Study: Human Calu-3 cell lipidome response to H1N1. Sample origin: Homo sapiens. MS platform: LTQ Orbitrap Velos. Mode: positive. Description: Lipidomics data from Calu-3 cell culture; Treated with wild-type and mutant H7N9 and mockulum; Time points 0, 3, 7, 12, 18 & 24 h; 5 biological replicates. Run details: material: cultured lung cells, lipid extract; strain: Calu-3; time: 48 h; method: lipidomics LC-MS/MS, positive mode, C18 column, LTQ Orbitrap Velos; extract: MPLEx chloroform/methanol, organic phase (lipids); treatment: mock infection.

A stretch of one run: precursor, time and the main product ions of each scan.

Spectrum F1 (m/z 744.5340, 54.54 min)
ProductMz | I(rel)
--- | ---
184.0706 | 100
603.5170 | 26
185.0742 | 11
602.5133 | 4
186.0748 | 3
601.5102 | 2

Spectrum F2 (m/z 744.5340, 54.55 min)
ProductMz | I(rel)
--- | ---
603.5757 | 100
602.6028 | 30
184.0351 | 27
601.5540 | 10
604.2196 | 4
185.0394 | 3

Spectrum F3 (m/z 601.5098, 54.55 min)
ProductMz | I(rel)
--- | ---
601.5107 | 100
95.0844 | 96
109.0998 | 65
121.0996 | 48
135.1150 | 41
123.1152 | 37
97.1000 | 31
265.2490 | 28
93.0687 | 26
149.1304 | 25
107.0842 | 23
263.2332 | 21
137.1306 | 16
111.1154 | 15
163.1459 | 15
133.0994 | 14
161.1303 | 12
247.2386 | 12

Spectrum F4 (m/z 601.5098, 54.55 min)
ProductMz | I(rel)
--- | ---
265.2150 | 100
319.3509 | 82
263.2032 | 73
266.2440 | 31
527.5865 | 26
528.6278 | 24
321.3468 | 23
545.6349 | 22
320.3078 | 22
149.1421 | 17
264.1779 | 17
135.1037 | 15
245.2151 | 15
247.1703 | 14
163.1271 | 13
509.5779 | 13
189.0397 | 12
177.0970 | 11

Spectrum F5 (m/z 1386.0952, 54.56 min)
ProductMz | I(rel)
--- | ---
693.5865 | 100
692.5919 | 78
694.5734 | 33
707.5959 | 16
706.6014 | 12
876.6720 | 9
875.5765 | 5
708.6658 | 5
1326.0814 | 4
1327.1697 | 3
877.6899 | 3

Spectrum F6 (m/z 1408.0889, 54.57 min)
ProductMz | I(rel)
--- | ---
692.5767 | 100
716.5986 | 75
730.5972 | 15
706.6455 | 13
899.6895 | 10
1349.1031 | 6
717.5831 | 5
875.7545 | 5
691.6295 | 4
690.7061 | 3

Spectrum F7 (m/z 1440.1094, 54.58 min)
ProductMz | I(rel)
--- | ---
693.5863 | 100
692.5837 | 93
747.6044 | 70
746.5958 | 56
694.5962 | 20
748.5981 | 18
761.5990 | 18
760.6299 | 13
707.7222 | 12
930.6738 | 12
706.6521 | 9
1380.0962 | 9
929.6995 | 8
1381.2130 | 4
876.7137 | 3
762.7291 | 3
708.6158 | 3
931.6705 | 2

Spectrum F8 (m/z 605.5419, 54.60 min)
ProductMz | I(rel)
--- | ---
605.5419 | 100
95.0844 | 66
109.0998 | 45
97.1000 | 35
121.0996 | 28
135.1150 | 27
265.2491 | 25
123.1153 | 22
111.1155 | 21
149.1304 | 12
247.2388 | 12
137.1306 | 10
93.0688 | 9
107.0842 | 8
267.2644 | 8
151.1460 | 6
163.1459 | 5
165.1616 | 5

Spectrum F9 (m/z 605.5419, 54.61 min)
ProductMz | I(rel)
--- | ---
265.2212 | 100
267.3192 | 30
247.2792 | 19
266.2373 | 18
341.2907 | 17
531.5723 | 17
321.3406 | 15
135.1030 | 7
149.1432 | 7
137.1043 | 5
248.2057 | 5
179.2077 | 4
549.6468 | 4
151.1313 | 3
532.6243 | 3
285.3457 | 3
209.1159 | 3
323.3090 | 3

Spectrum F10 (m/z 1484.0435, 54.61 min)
ProductMz | I(rel)
--- | ---
601.5278 | 100
742.5197 | 79
692.5610 | 39
693.5813 | 33
791.6013 | 30
792.6746 | 18
790.5721 | 18
805.5923 | 6
768.6188 | 5
694.5536 | 4
706.6865 | 4
804.6038 | 4
974.7380 | 4
767.7672 | 4
716.5957 | 3
806.6252 | 3
707.6237 | 3
1423.9999 | 2

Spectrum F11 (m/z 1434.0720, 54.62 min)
ProductMz | I(rel)
--- | ---
742.6577 | 100
692.6034 | 91
717.6152 | 76
716.6246 | 60
718.6365 | 41
756.6246 | 17
706.6465 | 15
731.7008 | 9
730.6646 | 9
732.5859 | 9
875.6750 | 7
1375.1670 | 7
743.8439 | 7
899.7484 | 6
900.8351 | 6
1374.2783 | 5
925.7437 | 5
693.6350 | 5

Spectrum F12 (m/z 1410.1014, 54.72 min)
ProductMz | I(rel)
--- | ---
692.6061 | 100
693.6156 | 89
717.6024 | 62
716.5861 | 48
718.6305 | 39
694.5880 | 16
731.6414 | 13
707.6041 | 10
706.6152 | 10
730.5908 | 10
900.6937 | 9
1350.0870 | 8
732.6594 | 7
899.6844 | 5
1351.2012 | 5
876.7675 | 4
875.7169 | 4
901.6783 | 4

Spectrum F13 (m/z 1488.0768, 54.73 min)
ProductMz | I(rel)
--- | ---
772.4974 | 100
716.6136 | 91
784.6770 | 48
742.7534 | 43
704.6903 | 32
746.6678 | 28
967.7830 | 22
730.7035 | 20
794.7782 | 17
692.5916 | 16
786.7621 | 14
968.7615 | 13
796.6829 | 12
703.6868 | 12
718.6820 | 12
693.6562 | 11
769.6816 | 10
756.7231 | 9

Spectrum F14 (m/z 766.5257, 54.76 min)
ProductMz | I(rel)
--- | ---
184.0707 | 100
625.5097 | 45
339.2846 | 43
203.1764 | 8
95.0844 | 7
119.0840 | 6
265.2491 | 6
121.0996 | 6
133.0994 | 5
109.0998 | 4
330.2747 | 4
135.1151 | 4
91.0531 | 4
105.0686 | 4
107.0842 | 3
93.0687 | 3
393.2950 | 3
149.1303 | 3

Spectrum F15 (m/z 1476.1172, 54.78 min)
ProductMz | I(rel)
--- | ---
692.5880 | 100
784.6019 | 87
798.6053 | 17
758.6240 | 16
759.6046 | 14
967.7587 | 13
706.6647 | 11
716.6034 | 10
717.5865 | 9
718.6600 | 8
1417.1801 | 7
785.6691 | 6
691.7444 | 4
875.6400 | 4
772.6725 | 3
690.7653 | 3
760.6171 | 3
693.6320 | 3

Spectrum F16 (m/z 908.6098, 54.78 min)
ProductMz | I(rel)
--- | ---
848.4561 | 100
502.4033 | 51
879.5437 | 47
308.0338 | 29
849.5187 | 28
464.3669 | 27
470.3673 | 26
184.1700 | 22
891.7802 | 21
821.6100 | 21
441.3220 | 21
810.9033 | 21
784.6345 | 21
707.4790 | 20
257.1970 | 18
648.7272 | 17
561.0386 | 15
431.2521 | 15

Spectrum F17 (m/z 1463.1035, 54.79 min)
ProductMz | I(rel)
--- | ---
692.5748 | 100
772.5823 | 87
746.6376 | 59
747.6116 | 45
717.6229 | 43
716.5889 | 41
718.6117 | 30
786.7295 | 16
706.6277 | 14
955.6322 | 13
1405.1825 | 10
760.7025 | 9
748.6602 | 8
730.6455 | 7
773.5746 | 7
761.6769 | 7
732.6288 | 6
731.7290 | 5

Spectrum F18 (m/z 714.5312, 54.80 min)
ProductMz | I(rel)
--- | ---
655.4583 | 100
509.4860 | 39
714.5314 | 28
146.9799 | 22
531.4671 | 12
184.0708 | 12

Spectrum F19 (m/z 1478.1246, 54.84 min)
ProductMz | I(rel)
--- | ---
692.6244 | 100
693.6293 | 92
785.6321 | 87
784.6354 | 67
799.6444 | 21
786.6884 | 18
968.6975 | 16
694.5995 | 15
798.6561 | 14
719.6257 | 12
707.6549 | 12
718.6372 | 11
1418.1141 | 11
706.6534 | 10
759.6932 | 9
967.6418 | 9
758.6477 | 7
732.7191 | 5

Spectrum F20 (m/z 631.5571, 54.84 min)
ProductMz | I(rel)
--- | ---
95.0843 | 100
341.3004 | 77
109.0997 | 59
631.5567 | 46
123.1152 | 34
97.0999 | 32
121.0996 | 25
135.1148 | 16
111.1153 | 15
161.1303 | 15
97.0635 | 14
93.0686 | 14
107.0841 | 13
137.1305 | 11
133.0993 | 10
119.0841 | 10
273.2541 | 9
147.1146 | 8

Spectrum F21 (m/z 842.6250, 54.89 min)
ProductMz | I(rel)
--- | ---
184.0808 | 100
657.6135 | 90
783.5148 | 62
490.4234 | 32
656.7435 | 21
701.6827 | 17
659.5677 | 16
462.3207 | 16
655.7145 | 15
601.4101 | 13
744.5892 | 11
824.9343 | 10
535.6019 | 9
464.3023 | 9
308.6716 | 9
310.0338 | 8
658.3778 | 8
533.6636 | 7

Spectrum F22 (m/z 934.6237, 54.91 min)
ProductMz | I(rel)
--- | ---
875.7556 | 100
878.5355 | 77
650.4852 | 70
852.6676 | 35
565.3966 | 33
918.0270 | 29
409.4999 | 27
858.6902 | 26
693.6378 | 21
766.9305 | 20
879.6938 | 19
919.7710 | 19
705.9647 | 18
916.5823 | 15
797.6908 | 14
763.3146 | 11
755.2075 | 9
444.1086 | 6

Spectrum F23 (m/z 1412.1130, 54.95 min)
ProductMz | I(rel)
--- | ---
719.6466 | 100
693.5958 | 90
692.6263 | 82
718.6571 | 78
694.6002 | 35
720.6578 | 35
733.7497 | 17
707.6579 | 15
706.6144 | 14
732.7968 | 12
902.6782 | 12
876.6465 | 10
1353.1521 | 9
717.8328 | 7
875.6598 | 7
901.7145 | 7
1352.1515 | 5
734.7494 | 5

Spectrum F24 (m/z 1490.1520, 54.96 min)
ProductMz | I(rel)
--- | ---
772.6177 | 100
718.6286 | 96
773.6052 | 45
717.6616 | 41
716.6035 | 33
786.6592 | 17
732.6069 | 17
955.7017 | 12
774.5858 | 11
731.6391 | 8
1431.1842 | 7
758.5918 | 7
742.6534 | 6
787.6620 | 6
1430.1947 | 6
730.5956 | 6
956.7054 | 5
747.6834 | 5

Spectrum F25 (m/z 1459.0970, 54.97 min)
ProductMz | I(rel)
--- | ---
692.6439 | 100
693.6199 | 84
766.6104 | 73
767.6342 | 73
742.7035 | 67
718.6421 | 50
768.7153 | 30
743.7046 | 23
716.6953 | 22
781.7093 | 20
717.6061 | 20
1400.2637 | 12
694.6179 | 12
950.8323 | 12
780.6730 | 10
756.7295 | 9
707.7173 | 9
706.7344 | 8

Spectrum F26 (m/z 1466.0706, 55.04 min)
ProductMz | I(rel)
--- | ---
692.5729 | 100
693.5805 | 90
773.5984 | 89
719.6281 | 88
718.5930 | 74
772.5977 | 68
747.5760 | 66
746.6208 | 46
720.5912 | 27
774.6277 | 23
694.5879 | 22
748.6904 | 19
787.6858 | 19
1406.1609 | 18
956.6998 | 14
786.7352 | 14
707.6458 | 13
955.6333 | 12

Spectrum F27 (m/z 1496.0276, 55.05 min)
ProductMz | I(rel)
--- | ---
749.6493 | 100
748.5071 | 93
364.2726 | 27
385.2706 | 18
971.9341 | 13
970.8794 | 11
607.5035 | 10
730.6346 | 9
608.4823 | 9
386.3252 | 9
766.6050 | 9
792.6516 | 8
508.4666 | 6
731.6794 | 6
793.6598 | 6
365.2671 | 6
704.4970 | 5
780.7263 | 4

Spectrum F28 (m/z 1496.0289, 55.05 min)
ProductMz | I(rel)
--- | ---
748.5968 | 100
364.3114 | 22
385.3145 | 15
970.8633 | 14
607.6011 | 12
730.6527 | 12
747.9479 | 11
792.6728 | 11
780.7204 | 5
766.7816 | 3
806.6523 | 3
975.8896 | 3
778.7570 | 2
704.8140 | 2

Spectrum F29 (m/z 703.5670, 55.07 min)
ProductMz | I(rel)
--- | ---
184.0534 | 100
685.6173 | 29
607.1492 | 26
667.5577 | 22
529.5079 | 16
615.7421 | 15
631.7056 | 13
257.2828 | 12
405.3838 | 12
514.4370 | 12
266.2314 | 9

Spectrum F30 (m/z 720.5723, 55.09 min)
ProductMz | I(rel)
--- | ---
184.0322 | 100
185.0341 | 31
186.0372 | 12

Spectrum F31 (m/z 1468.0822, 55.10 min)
ProductMz | I(rel)
--- | ---
720.6396 | 100
719.7699 | 80
748.6018 | 60
694.7205 | 48
692.7832 | 42
693.7550 | 36
749.7382 | 36
774.7308 | 36
747.6820 | 34
721.6719 | 32
773.7402 | 31
1108.6021 | 31
718.7976 | 26
733.7091 | 24
1109.4547 | 20
762.6940 | 19
761.6086 | 19
735.7550 | 18

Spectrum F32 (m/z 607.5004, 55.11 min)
ProductMz | I(rel)
--- | ---
95.0844 | 100
279.2643 | 87
109.0998 | 60
121.0997 | 43
135.1151 | 42
93.0687 | 38
97.1002 | 36
107.0841 | 35
111.1155 | 26
97.0635 | 26
96.0874 | 25
91.0529 | 20
149.1301 | 16
110.1031 | 15
123.1153 | 12
105.0685 | 10
117.0689 | 8
98.1034 | 8

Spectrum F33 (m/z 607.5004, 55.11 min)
ProductMz | I(rel)
--- | ---
279.2285 | 100
266.1892 | 18
267.2757 | 10
265.2587 | 10
589.5107 | 9
533.6153 | 6
268.1610 | 4
309.2911 | 4
151.0914 | 4
261.2808 | 4
291.2210 | 4
225.1387 | 4
248.3130 | 3
149.1424 | 3
209.0559 | 3
185.1308 | 3
322.2567 | 3
169.0997 | 3

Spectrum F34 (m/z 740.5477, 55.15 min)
ProductMz | I(rel)
--- | ---
681.4731 | 100
535.5010 | 34
740.5455 | 29
146.9798 | 25
557.4825 | 15
184.0707 | 15
599.4943 | 4
680.4539 | 3

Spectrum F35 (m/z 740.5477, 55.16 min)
ProductMz | I(rel)
--- | ---
681.5770 | 100
680.6096 | 48
679.6404 | 11
682.5254 | 7
557.6157 | 6
184.1281 | 3
534.5560 | 2

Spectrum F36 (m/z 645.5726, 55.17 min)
ProductMz | I(rel)
--- | ---
95.0844 | 100
109.0998 | 57
121.0996 | 25
123.1152 | 21
97.1000 | 20
93.0687 | 19
135.1150 | 18
107.0842 | 16
125.0943 | 8
137.1307 | 8
111.1154 | 7
133.0990 | 7
91.0533 | 6
147.1144 | 6
149.1302 | 6
175.1451 | 6
105.0686 | 5
119.0839 | 5

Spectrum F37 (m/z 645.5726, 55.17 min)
ProductMz | I(rel)
--- | ---
361.3498 | 100
632.7078 | 23
587.0982 | 15
477.2172 | 11
428.8523 | 9
207.8026 | 7
624.8158 | 5

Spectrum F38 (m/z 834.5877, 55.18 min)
ProductMz | I(rel)
--- | ---
184.0429 | 100
672.6350 | 38
651.4032 | 36
775.5946 | 34
724.7084 | 19
652.5146 | 11
464.4199 | 10
649.5026 | 9
654.6504 | 8
767.4556 | 8
711.5168 | 7
524.4011 | 6
379.0390 | 4
656.9235 | 3
198.0671 | 3
645.0229 | 3
265.0956 | 3
387.3007 | 3

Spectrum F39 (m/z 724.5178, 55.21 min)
ProductMz | I(rel)
--- | ---
361.2692 | 100
364.2565 | 31
266.2805 | 15
129.0530 | 13
95.0844 | 13
121.0996 | 12
133.0995 | 9
93.0688 | 9
109.0998 | 9
107.0842 | 8
335.2538 | 8
119.0841 | 8
203.1765 | 8
135.1150 | 8
147.1148 | 6
161.1304 | 5
131.0838 | 5
159.1146 | 5

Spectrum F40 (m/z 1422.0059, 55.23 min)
ProductMz | I(rel)
--- | ---
718.6505 | 100
901.7272 | 48
703.6293 | 43
704.7145 | 35
717.4761 | 34
716.5315 | 18
719.6544 | 16
732.4946 | 13
1361.9916 | 12
364.3043 | 12
875.8853 | 10
705.8644 | 7
1363.5021 | 7
899.7889 | 5
417.5085 | 5
873.8040 | 5
1256.7346 | 5
691.3003 | 5

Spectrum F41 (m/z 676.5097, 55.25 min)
ProductMz | I(rel)
--- | ---
312.2569 | 100
311.2537 | 65
313.2597 | 60
365.2592 | 15
184.0708 | 13
535.5008 | 10
364.2562 | 9
267.2833 | 7
366.2626 | 7
266.2804 | 5
121.0993 | 4
135.1148 | 4
111.9610 | 3
260.8861 | 3
150.1316 | 2
470.3015 | 2
118.0070 | 2
132.0641 | 2

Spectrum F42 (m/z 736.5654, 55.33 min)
ProductMz | I(rel)
--- | ---
184.0609 | 100
185.1820 | 21
186.0264 | 11
533.7016 | 9
611.4683 | 8
613.6124 | 6
219.0029 | 6
497.4269 | 6
529.6569 | 4
612.7056 | 4
550.7574 | 3
478.4595 | 2
499.9527 | 2
365.7383 | 2

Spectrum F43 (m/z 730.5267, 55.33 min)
ProductMz | I(rel)
--- | ---
184.0707 | 100
589.5103 | 74
266.2805 | 27
265.2485 | 3
251.2336 | 3
95.0844 | 2

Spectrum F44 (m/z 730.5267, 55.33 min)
ProductMz | I(rel)
--- | ---
266.2390 | 100
589.5045 | 13
605.6560 | 12
607.5717 | 12
606.6635 | 7
293.3319 | 7
402.3476 | 6
463.3402 | 5
687.6788 | 4
610.5128 | 3
486.4336 | 3
346.2093 | 2

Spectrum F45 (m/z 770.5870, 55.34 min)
ProductMz | I(rel)
--- | ---
183.9855 | 100
727.5083 | 71
185.0993 | 22
629.5051 | 13
186.0765 | 9
647.6093 | 8
770.5833 | 7
505.2679 | 5
386.3093 | 5
711.5934 | 5

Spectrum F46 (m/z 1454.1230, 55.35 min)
ProductMz | I(rel)
--- | ---
719.5914 | 100
718.6418 | 81
735.5908 | 61
734.6049 | 55
720.5875 | 25
736.5621 | 18
733.6426 | 13
749.6027 | 12
918.6267 | 11
748.5847 | 10
732.6412 | 10
917.6500 | 7
1394.1071 | 6
1395.0662 | 5
902.6301 | 4
750.6223 | 4
901.6996 | 3
919.6783 | 3

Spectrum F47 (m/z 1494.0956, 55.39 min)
ProductMz | I(rel)
--- | ---
734.6238 | 100
760.6542 | 63
735.6404 | 58
758.6381 | 57
759.6197 | 50
720.6108 | 35
773.5995 | 33
774.7019 | 29
719.6314 | 22
775.6471 | 19
718.6821 | 19
748.6843 | 18
1434.1925 | 14
721.6815 | 14
747.5215 | 9
772.6447 | 9
1435.1700 | 7
749.7137 | 7

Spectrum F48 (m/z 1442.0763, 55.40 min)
ProductMz | I(rel)
--- | ---
735.3442 | 100
720.7520 | 80
721.7046 | 75
706.4825 | 70
707.6221 | 63
1400.2339 | 43
904.6566 | 35
736.6790 | 31
749.5973 | 28
1382.2113 | 18
1184.7585 | 17
848.0955 | 16
708.7222 | 15
917.6366 | 14
696.9813 | 13
1265.6284 | 12
545.7116 | 12
997.4828 | 12

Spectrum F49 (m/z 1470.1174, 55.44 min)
ProductMz | I(rel)
--- | ---
735.5986 | 100
734.6257 | 87
736.5754 | 22
749.5964 | 15
748.6276 | 13
918.6077 | 6
917.7238 | 5
1410.1375 | 4
750.6317 | 3
1411.1803 | 3

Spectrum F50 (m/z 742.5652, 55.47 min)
ProductMz | I(rel)
--- | ---
184.0263 | 100
682.6416 | 12
502.3602 | 10
683.6514 | 4
601.4542 | 3
480.4352 | 3
184.8185 | 2

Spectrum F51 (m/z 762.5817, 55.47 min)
ProductMz | I(rel)
--- | ---
184.0173 | 100
184.9941 | 32
185.9769 | 11

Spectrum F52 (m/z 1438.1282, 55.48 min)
ProductMz | I(rel)
--- | ---
719.6340 | 100
718.6698 | 88
720.6250 | 22
733.6539 | 17
732.6539 | 14
902.7103 | 8
901.7339 | 6
734.6722 | 6
1378.1837 | 4
903.6688 | 3
1379.1564 | 3

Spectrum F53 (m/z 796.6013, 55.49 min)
ProductMz | I(rel)
--- | ---
184.0130 | 100
185.0017 | 28
753.5646 | 26
185.9679 | 12
655.4664 | 5
673.6544 | 4
737.5669 | 4
540.3315 | 2

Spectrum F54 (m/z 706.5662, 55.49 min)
ProductMz | I(rel)
--- | ---
266.2912 | 100
582.6564 | 24
561.0806 | 14
421.2851 | 13
420.1459 | 9
561.9193 | 7
303.6897 | 5
270.0257 | 5
584.4147 | 4
526.3199 | 4
583.5385 | 3
626.3221 | 3
384.6800 | 3
534.2113 | 3
184.0951 | 3
505.3852 | 2
352.7294 | 2
554.3120 | 2

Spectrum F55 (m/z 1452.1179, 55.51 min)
ProductMz | I(rel)
--- | ---
718.5986 | 100
734.5712 | 60
748.6267 | 11
732.6226 | 11
917.6331 | 9
692.5499 | 7
1393.1412 | 4
760.6127 | 4
901.7396 | 4
719.5731 | 2
735.5540 | 2

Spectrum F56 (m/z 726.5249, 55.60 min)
ProductMz | I(rel)
--- | ---
362.2722 | 100
363.2747 | 70
365.2594 | 60
361.2687 | 50
267.2838 | 38
266.2806 | 37
364.2561 | 36
203.1764 | 32
119.0839 | 30
129.0529 | 30
91.0531 | 30
366.2624 | 28
204.1794 | 27
93.0687 | 27
95.0844 | 27
105.0685 | 27
133.0993 | 26
121.0995 | 22

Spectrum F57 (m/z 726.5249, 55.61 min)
ProductMz | I(rel)
--- | ---
365.3952 | 100
667.5117 | 81
708.4426 | 63
364.3083 | 49
363.3211 | 41
366.1711 | 27
601.7411 | 25
202.7629 | 21
485.3791 | 19
331.1422 | 18
482.7272 | 12
361.2372 | 12
585.5282 | 8
602.8754 | 8
166.9290 | 7
313.7409 | 4

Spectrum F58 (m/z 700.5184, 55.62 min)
ProductMz | I(rel)
--- | ---
311.2540 | 100
292.2958 | 20
390.2717 | 13
121.0996 | 13
95.0843 | 12
135.1150 | 12
339.2848 | 9
97.1000 | 9
109.0998 | 8
149.1304 | 6
237.2181 | 5
107.0842 | 5
123.1153 | 5
219.2075 | 4
93.0688 | 4
111.1155 | 4
137.1305 | 3
337.2690 | 3

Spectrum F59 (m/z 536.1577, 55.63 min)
ProductMz | I(rel)
--- | ---
299.0578 | 100
281.0474 | 83
149.0429 | 58
415.0315 | 53
344.9720 | 25
359.0237 | 17
221.0814 | 14
341.0137 | 12
167.0533 | 12
223.0607 | 11
326.9616 | 7
239.0917 | 6
147.0637 | 4
225.0398 | 4
503.1007 | 3
355.0651 | 3

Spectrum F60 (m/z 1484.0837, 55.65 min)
ProductMz | I(rel)
--- | ---
742.7008 | 100
722.6653 | 54
768.7379 | 48
763.6526 | 47
794.3844 | 47
716.8303 | 39
692.8789 | 36
756.6331 | 33
891.5668 | 28
740.5349 | 26
806.6439 | 25
946.8291 | 21
719.8210 | 20
1104.2992 | 19
720.7728 | 16
1460.1625 | 16
1436.9316 | 14
1191.5988 | 14

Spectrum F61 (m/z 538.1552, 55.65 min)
ProductMz | I(rel)
--- | ---
149.0426 | 100
301.0546 | 94
299.0572 | 79
283.0440 | 77
281.0469 | 65
417.0285 | 57
300.0579 | 38
346.9688 | 37
282.0476 | 32
151.0393 | 26
167.0530 | 19
361.0212 | 18
221.0811 | 16
344.9710 | 14
150.0416 | 14
223.0628 | 13
345.9714 | 11
343.0107 | 11

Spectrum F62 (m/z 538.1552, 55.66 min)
ProductMz | I(rel)
--- | ---
521.1357 | 100
505.1565 | 38
283.0970 | 10
281.1104 | 9
282.0674 | 5

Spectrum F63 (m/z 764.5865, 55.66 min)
ProductMz | I(rel)
--- | ---
184.0707 | 100
185.0742 | 44
186.0749 | 43
187.0784 | 11
124.9982 | 7
127.0022 | 2

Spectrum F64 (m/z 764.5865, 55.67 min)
ProductMz | I(rel)
--- | ---
184.0227 | 100
185.0312 | 58
186.0236 | 42
705.5997 | 34
187.1294 | 16
721.6075 | 5
667.6489 | 4
764.5914 | 4
498.3844 | 4
499.5260 | 4
559.5458 | 2

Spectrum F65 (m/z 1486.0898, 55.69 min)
ProductMz | I(rel)
--- | ---
768.5588 | 100
744.6364 | 93
718.6411 | 83
761.5754 | 75
742.6658 | 57
762.7737 | 56
760.6326 | 41
744.0197 | 19
732.7240 | 14
782.2205 | 11
758.6949 | 10
692.5468 | 8
756.5138 | 7
1427.2830 | 6
951.6642 | 6
1442.5723 | 6
842.4641 | 6
745.6721 | 5

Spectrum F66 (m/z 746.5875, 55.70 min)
ProductMz | I(rel)
--- | ---
184.0235 | 100
185.0098 | 22
703.4810 | 11
186.0099 | 5

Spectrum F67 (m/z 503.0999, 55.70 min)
ProductMz | I(rel)
--- | ---
281.1385 | 100
415.1066 | 49
341.0755 | 24
221.1281 | 21
299.2313 | 3
239.1916 | 3

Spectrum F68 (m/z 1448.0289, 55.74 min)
ProductMz | I(rel)
--- | ---
725.5966 | 100
724.6256 | 93
726.5980 | 63
364.2179 | 47
706.6304 | 34
744.7460 | 31
365.2201 | 25
947.8271 | 24
948.7688 | 17
584.7111 | 16
760.6749 | 15
690.7424 | 14
361.3588 | 13
583.6514 | 12
585.6324 | 11
716.7435 | 10
362.4026 | 10
366.2514 | 10

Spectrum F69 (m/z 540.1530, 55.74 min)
ProductMz | I(rel)
--- | ---
301.0548 | 100
283.0443 | 94
149.0428 | 81
151.0394 | 57
419.0265 | 55
303.0516 | 45
302.0551 | 35
285.0425 | 32
299.0573 | 30
300.0579 | 29
284.0447 | 28
348.9668 | 28
281.0472 | 27
282.0474 | 25
346.9690 | 25
167.0531 | 18
347.9690 | 17
417.0279 | 17

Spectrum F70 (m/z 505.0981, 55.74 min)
ProductMz | I(rel)
--- | ---
149.0427 | 100
301.0549 | 42
346.9684 | 37
299.0569 | 34
151.0395 | 32
283.0452 | 29
281.0476 | 27
167.0531 | 20
344.9721 | 19
300.0572 | 14
282.0466 | 14
150.0417 | 13
221.0806 | 12
417.0271 | 11
345.9727 | 11
328.9586 | 11
361.0231 | 10
163.0128 | 9

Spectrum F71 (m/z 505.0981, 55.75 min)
ProductMz | I(rel)
--- | ---
283.0221 | 100
281.0116 | 73
417.0264 | 52
282.0074 | 30
343.0362 | 15
416.1365 | 13
221.0602 | 11
341.0429 | 10
415.0464 | 10
223.0849 | 9
222.0563 | 7
301.0536 | 4
299.1259 | 3
300.1442 | 3
342.0586 | 3

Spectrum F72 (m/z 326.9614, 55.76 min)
ProductMz | I(rel)
--- | ---
326.9613 | 100
311.9367 | 1

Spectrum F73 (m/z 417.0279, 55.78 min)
ProductMz | I(rel)
--- | ---
346.9686 | 100
417.0283 | 76
328.9584 | 32
344.9719 | 21
347.9704 | 13
345.9705 | 12
329.9606 | 5
326.9633 | 4
400.9889 | 4
103.0156 | 4
327.9594 | 4
281.0440 | 4
179.7942 | 3
384.1143 | 3
217.8280 | 3
108.9635 | 3
125.8891 | 3
172.9214 | 3

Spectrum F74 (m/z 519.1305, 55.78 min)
ProductMz | I(rel)
--- | ---
299.0572 | 100
281.0471 | 80
149.0427 | 73
344.9722 | 32
415.0316 | 20
221.0821 | 15
359.0241 | 11
341.0143 | 10
225.0390 | 10
167.0530 | 10
223.0615 | 8
147.0637 | 6
326.9601 | 5
239.0939 | 5
330.9195 | 4
310.2194 | 3
272.0524 | 3
433.1375 | 3
